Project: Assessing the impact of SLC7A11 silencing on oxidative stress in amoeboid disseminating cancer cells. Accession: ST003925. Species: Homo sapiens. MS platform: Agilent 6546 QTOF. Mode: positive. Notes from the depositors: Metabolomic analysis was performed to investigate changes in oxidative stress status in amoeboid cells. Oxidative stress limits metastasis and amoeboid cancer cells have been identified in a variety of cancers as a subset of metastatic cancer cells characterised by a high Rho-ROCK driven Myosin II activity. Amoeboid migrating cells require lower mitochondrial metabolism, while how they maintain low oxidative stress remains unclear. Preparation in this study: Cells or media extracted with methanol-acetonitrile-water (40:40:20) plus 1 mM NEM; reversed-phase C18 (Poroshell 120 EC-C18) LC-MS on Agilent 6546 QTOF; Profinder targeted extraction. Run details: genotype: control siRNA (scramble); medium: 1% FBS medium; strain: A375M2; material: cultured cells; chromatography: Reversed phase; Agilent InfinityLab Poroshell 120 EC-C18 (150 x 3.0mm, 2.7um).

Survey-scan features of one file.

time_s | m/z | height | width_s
748 | 1460.474 | 1.8e4 | 12
748 | 1135.590 | 1.8e4 | 9
748 | 1460.186 | 1.8e4 | 12
748 | 929.939 | 1.8e4 | 10
748 | 931.667 | 1.7e4 | 11
748 | 322.176 | 1.6e4 | 4
748 | 1022.127 | 1.6e4 | 9
748 | 931.757 | 1.5e4 | 13
748 | 1155.364 | 1.5e4 | 13
748 | 1280.658 | 1.5e4 | 10
748 | 1459.898 | 1.5e4 | 10
748 | 931.575 | 1.4e4 | 9
748 | 1039.931 | 1.4e4 | 11
748 | 1460.056 | 1.3e4 | 13
748 | 1280.533 | 1.3e4 | 14
748 | 1280.405 | 1.3e4 | 10
748 | 1460.756 | 1.2e4 | 11
748 | 1159.914 | 1.2e4 | 11
748 | 1283.144 | 1.2e4 | 10
748 | 1042.429 | 1.2e4 | 15
748 | 1304.526 | 1.1e4 | 12
748 | 1304.405 | 1.1e4 | 11
748 | 1040.039 | 1.1e4 | 8
748 | 852.194 | 1.0e4 | 15
748 | 1138.032 | 1.0e4 | 12
748 | 1140.134 | 1.0e4 | 7
748 | 1026.529 | 9.8e3 | 12
748 | 1042.323 | 9.7e3 | 16
748 | 1321.655 | 9.5e3 | 11
748 | 947.759 | 9.3e3 | 13
748 | 933.297 | 9.3e3 | 14
748 | 1460.493 | 9.3e3 | 7
748 | 1302.531 | 9.2e3 | 13
748 | 1135.480 | 9.1e3 | 8
748 | 1282.656 | 9.0e3 | 17
748 | 1156.139 | 9.0e3 | 9
748 | 1485.174 | 8.9e3 | 11
748 | 1160.237 | 8.7e3 | 13
748 | 945.751 | 8.6e3 | 18
748 | 1282.526 | 8.6e3 | 10
748 | 1159.470 | 8.5e3 | 13
748 | 1282.395 | 8.5e3 | 8
748 | 933.484 | 8.4e3 | 14
748 | 852.361 | 8.3e3 | 17
748 | 852.448 | 8.3e3 | 14
748 | 1175.026 | 8.2e3 | 10
748 | 945.763 | 8.2e3 | 12
748 | 1321.782 | 8.1e3 | 11
748 | 1175.364 | 7.8e3 | 14
748 | 1024.329 | 7.8e3 | 14
748 | 1044.220 | 7.7e3 | 13
748 | 945.841 | 7.6e3 | 13
748 | 1463.318 | 7.6e3 | 17
748 | 1463.477 | 6.9e3 | 6
748 | 1162.242 | 6.8e3 | 7
748 | 1162.802 | 6.8e3 | 9
748 | 1145.584 | 6.7e3 | 10
748 | 1324.653 | 6.5e3 | 8
748 | 1057.631 | 6.5e3 | 9
748 | 1160.575 | 6.5e3 | 34
748 | 1158.473 | 6.3e3 | 17
748 | 1307.266 | 6.1e3 | 9
748 | 1139.028 | 6.0e3 | 13
748 | 1023.251 | 5.9e3 | 8
748 | 1286.156 | 5.6e3 | 8
748 | 1490.885 | 5.6e3 | 15
748 | 1184.127 | 5.5e3 | 8
749 | 1138.480 | 2.2e4 | 10
749 | 929.851 | 2.2e4 | 10
749 | 1299.786 | 1.9e4 | 15
749 | 1138.255 | 1.7e4 | 10
749 | 1460.041 | 1.7e4 | 14
749 | 350.166 | 1.4e4 | 6
749 | 1157.919 | 1.3e4 | 11
749 | 930.032 | 1.3e4 | 11
749 | 852.281 | 1.2e4 | 10
749 | 1158.247 | 1.2e4 | 12
749 | 305.110 | 1.2e4 | 5
749 | 1485.464 | 1.1e4 | 14
749 | 1140.925 | 1.1e4 | 12
749 | 1160.019 | 1.0e4 | 14
749 | 1304.782 | 9.8e3 | 14
749 | 1160.482 | 9.8e3 | 5
749 | 1140.033 | 9.3e3 | 11
749 | 1039.726 | 9.2e3 | 25
749 | 1025.240 | 8.9e3 | 9
749 | 1485.479 | 8.9e3 | 12
749 | 1155.142 | 8.9e3 | 15
749 | 1304.651 | 8.4e3 | 17
749 | 1300.419 | 8.2e3 | 23
749 | 1321.905 | 7.7e3 | 7
749 | 1282.539 | 7.7e3 | 16
749 | 1485.041 | 7.6e3 | 10
749 | 1143.355 | 7.6e3 | 11
749 | 1459.750 | 7.5e3 | 9
749 | 933.753 | 7.4e3 | 6
749 | 1057.725 | 7.4e3 | 5
749 | 1162.471 | 7.3e3 | 12
749 | 1302.410 | 7.2e3 | 17
749 | 1143.468 | 7.2e3 | 4
